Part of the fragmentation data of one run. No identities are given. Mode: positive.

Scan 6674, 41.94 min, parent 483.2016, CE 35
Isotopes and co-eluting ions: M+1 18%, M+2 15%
335.132; 512 / 351.236; 378 / 439.359; 425 / 464.304; 1072 / 465.259; 10000 / 474.341; 493

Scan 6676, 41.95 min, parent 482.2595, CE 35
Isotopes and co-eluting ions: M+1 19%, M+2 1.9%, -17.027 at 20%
193.103; 303 / 239.244; 552 / 314.985; 322 / 316.148; 654 / 320.258; 504 / 349.145; 303 / 351.144; 518 / 380.357; 531 / 394.345; 729 / 421.821; 1519 / 431.086; 398 / 438.166; 420 / 446.261; 1755 / 450.222; 346 / 463.519; 661 / 464.178; 5938 / 465.313; 10000

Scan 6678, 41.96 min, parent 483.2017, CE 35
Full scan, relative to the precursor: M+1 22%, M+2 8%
335.190; 388 / 407.465; 333 / 465.173; 10000

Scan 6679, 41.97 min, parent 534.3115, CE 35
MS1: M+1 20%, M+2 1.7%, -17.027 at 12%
500.151; 920 / 517.582; 3394 / 518.228; 10000

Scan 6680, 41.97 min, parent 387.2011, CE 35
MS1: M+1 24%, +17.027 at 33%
139.154; 2296 / 145.910; 1152 / 163.064; 1985 / 181.037; 1329 / 207.958; 1508 / 218.115; 2607 / 263.050; 1494 / 300.806; 2231 / 329.401; 1591 / 331.238; 1138 / 341.313; 1932 / 343.052; 8691 / 355.230; 4644 / 356.955; 1092 / 359.315; 1414 / 368.828; 7246 / 369.656; 10000 / 372.185; 1438

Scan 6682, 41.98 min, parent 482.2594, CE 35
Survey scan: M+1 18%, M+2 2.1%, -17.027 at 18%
296.194; 698 / 312.323; 581 / 349.206; 883 / 350.230; 717 / 368.259; 475 / 396.322; 779 / 418.102; 508 / 420.664; 723 / 435.283; 517 / 437.734; 521 / 438.825; 839 / 446.236; 1273 / 454.215; 768 / 463.155; 1125 / 464.122; 4543 / 465.254; 10000 / 472.709; 1238 / 474.339; 922

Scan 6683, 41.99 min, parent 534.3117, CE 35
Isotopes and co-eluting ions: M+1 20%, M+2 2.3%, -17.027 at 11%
500.206; 1014 / 517.227; 3352 / 518.235; 10000

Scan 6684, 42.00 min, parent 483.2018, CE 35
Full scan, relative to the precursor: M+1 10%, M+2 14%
303.190; 348 / 321.029; 650 / 333.219; 398 / 335.078; 686 / 351.229; 558 / 408.140; 2108 / 437.345; 355 / 439.397; 475 / 465.277; 10000 / 466.167; 657

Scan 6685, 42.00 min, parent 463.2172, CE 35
301.094; 921 / 409.964; 10000

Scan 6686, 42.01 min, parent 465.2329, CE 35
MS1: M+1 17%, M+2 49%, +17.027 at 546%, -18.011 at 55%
250.244; 566 / 275.078; 351 / 280.189; 665 / 286.127; 426 / 287.052; 431 / 303.090; 4236 / 315.013; 533 / 316.006; 446 / 410.081; 712 / 411.081; 1350 / 412.138; 10000 / 429.253; 468 / 443.077; 302 / 447.183; 3201 / 455.860; 588

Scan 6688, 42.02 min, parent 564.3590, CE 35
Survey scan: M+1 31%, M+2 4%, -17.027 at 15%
518.210; 300 / 547.234; 10000

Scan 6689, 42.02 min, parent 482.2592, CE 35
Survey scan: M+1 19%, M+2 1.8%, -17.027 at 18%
303.217; 359 / 335.043; 1038 / 408.045; 641 / 447.436; 532 / 465.182; 10000 / 466.237; 538 / 474.327; 528

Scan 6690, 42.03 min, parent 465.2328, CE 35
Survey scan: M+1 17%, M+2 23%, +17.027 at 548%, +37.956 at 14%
177.070; 578 / 219.094; 383 / 275.224; 1063 / 280.078; 1667 / 287.250; 681 / 296.113; 871 / 301.324; 600 / 303.136; 5312 / 314.954; 387 / 315.947; 737 / 317.116; 440 / 388.016; 450 / 410.118; 1102 / 411.010; 1868 / 412.112; 10000 / 421.199; 410 / 429.025; 1595 / 447.232; 4314

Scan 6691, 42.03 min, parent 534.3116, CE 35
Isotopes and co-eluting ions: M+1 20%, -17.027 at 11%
500.232; 915 / 517.330; 1356 / 518.308; 10000

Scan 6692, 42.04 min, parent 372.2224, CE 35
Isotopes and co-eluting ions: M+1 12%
308.909; 978 / 355.087; 10000

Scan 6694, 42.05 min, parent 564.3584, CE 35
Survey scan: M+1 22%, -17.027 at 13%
547.190; 10000

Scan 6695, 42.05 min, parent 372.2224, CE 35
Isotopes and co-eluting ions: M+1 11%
235.070; 317 / 308.981; 937 / 355.124; 10000

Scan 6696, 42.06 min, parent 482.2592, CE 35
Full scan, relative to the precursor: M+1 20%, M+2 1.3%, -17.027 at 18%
290.942; 412 / 321.123; 551 / 335.161; 1144 / 344.311; 309 / 351.197; 922 / 352.299; 384 / 373.174; 313 / 395.261; 349 / 397.773; 527 / 408.303; 319 / 409.692; 336 / 447.191; 859 / 465.324; 10000 / 474.202; 481

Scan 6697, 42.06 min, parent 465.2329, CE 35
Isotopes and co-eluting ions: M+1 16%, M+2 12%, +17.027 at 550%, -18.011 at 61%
177.162; 400 / 194.954; 528 / 275.025; 1418 / 280.275; 1204 / 285.069; 1498 / 287.176; 1675 / 296.025; 757 / 303.105; 9829 / 315.337; 493 / 316.057; 581 / 317.148; 592 / 369.204; 716 / 410.322; 1099 / 411.356; 4297 / 412.205; 10000 / 421.130; 679 / 429.150; 1390 / 447.126; 7734

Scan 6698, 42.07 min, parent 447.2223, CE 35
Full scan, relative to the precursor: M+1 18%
179.056; 819 / 193.027; 743 / 197.009; 2357 / 267.231; 2173 / 285.040; 4639 / 312.996; 1440 / 349.263; 861 / 357.226; 1035 / 358.290; 1186 / 365.881; 1877 / 387.425; 746 / 392.917; 2072 / 401.314; 793 / 403.193; 2162 / 411.345; 1671 / 417.340; 718 / 429.452; 10000 / 430.419; 2081

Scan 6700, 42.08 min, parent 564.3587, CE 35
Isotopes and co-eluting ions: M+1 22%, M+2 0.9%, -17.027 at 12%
547.192; 10000

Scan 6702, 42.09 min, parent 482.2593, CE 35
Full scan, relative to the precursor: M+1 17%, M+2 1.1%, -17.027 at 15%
303.073; 558 / 312.128; 389 / 319.208; 378 / 321.132; 1335 / 334.002; 311 / 335.196; 904 / 351.127; 1888 / 392.799; 370 / 408.111; 823 / 433.289; 314 / 439.298; 797 / 447.141; 1605 / 455.242; 591 / 464.077; 644 / 465.139; 10000 / 466.125; 931 / 474.410; 377

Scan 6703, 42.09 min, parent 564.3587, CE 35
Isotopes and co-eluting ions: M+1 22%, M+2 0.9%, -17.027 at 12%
547.197; 10000 / 548.263; 773

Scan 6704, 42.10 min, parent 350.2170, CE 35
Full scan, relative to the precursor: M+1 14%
185.112; 1193 / 190.934; 1411 / 197.972; 856 / 227.177; 990 / 271.208; 856 / 295.966; 1226 / 304.018; 816 / 306.360; 2203 / 313.275; 1572 / 314.334; 2571 / 318.343; 1040 / 321.089; 2500 / 322.115; 1449 / 331.325; 1619 / 332.336; 10000 / 336.318; 4526 / 340.763; 4456 / 341.697; 1606

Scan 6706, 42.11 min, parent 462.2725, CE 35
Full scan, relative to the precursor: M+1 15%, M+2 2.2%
367.020; 484 / 409.011; 10000 / 426.447; 413 / 444.259; 370

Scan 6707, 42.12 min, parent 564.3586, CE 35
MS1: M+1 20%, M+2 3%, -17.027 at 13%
547.243; 10000 / 548.204; 654

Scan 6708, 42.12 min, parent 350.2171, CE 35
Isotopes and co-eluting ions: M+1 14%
145.175; 1655 / 198.006; 1332 / 250.041; 1522 / 253.100; 1548 / 290.281; 2496 / 299.305; 2255 / 304.220; 2373 / 306.263; 1990 / 309.168; 1709 / 316.831; 2213 / 318.125; 1394 / 323.242; 3191 / 327.039; 1283 / 327.767; 3923 / 332.311; 10000 / 333.335; 1592 / 335.783; 1713 / 340.916; 2269

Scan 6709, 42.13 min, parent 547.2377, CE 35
177.019; 10000 / 221.075; 6870 / 223.069; 1255 / 265.169; 4041 / 283.177; 1181 / 309.173; 4604 / 327.287; 1467 / 353.167; 3423 / 371.261; 3362 / 385.182; 6719 / 397.223; 2922 / 415.190; 3501 / 441.232; 1572 / 459.311; 5713 / 501.263; 1367 / 503.235; 8003 / 528.247; 1921 / 529.107; 7563

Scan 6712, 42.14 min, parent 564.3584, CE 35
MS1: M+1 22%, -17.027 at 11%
547.221; 10000 / 548.217; 958

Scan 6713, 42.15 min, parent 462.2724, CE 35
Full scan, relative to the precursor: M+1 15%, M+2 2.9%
367.126; 370 / 409.069; 10000

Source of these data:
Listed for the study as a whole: Petroselinum crispum, blank sample
Mass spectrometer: LTQ-FT (Thermo Fisher Scientific)
Run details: organism: Petroselinum crispum; treatment: greenhouse grown, 34S labeled; tissue: shoot; cultivar: Paramount
Data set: LC-MS analysis of parsley
Accession: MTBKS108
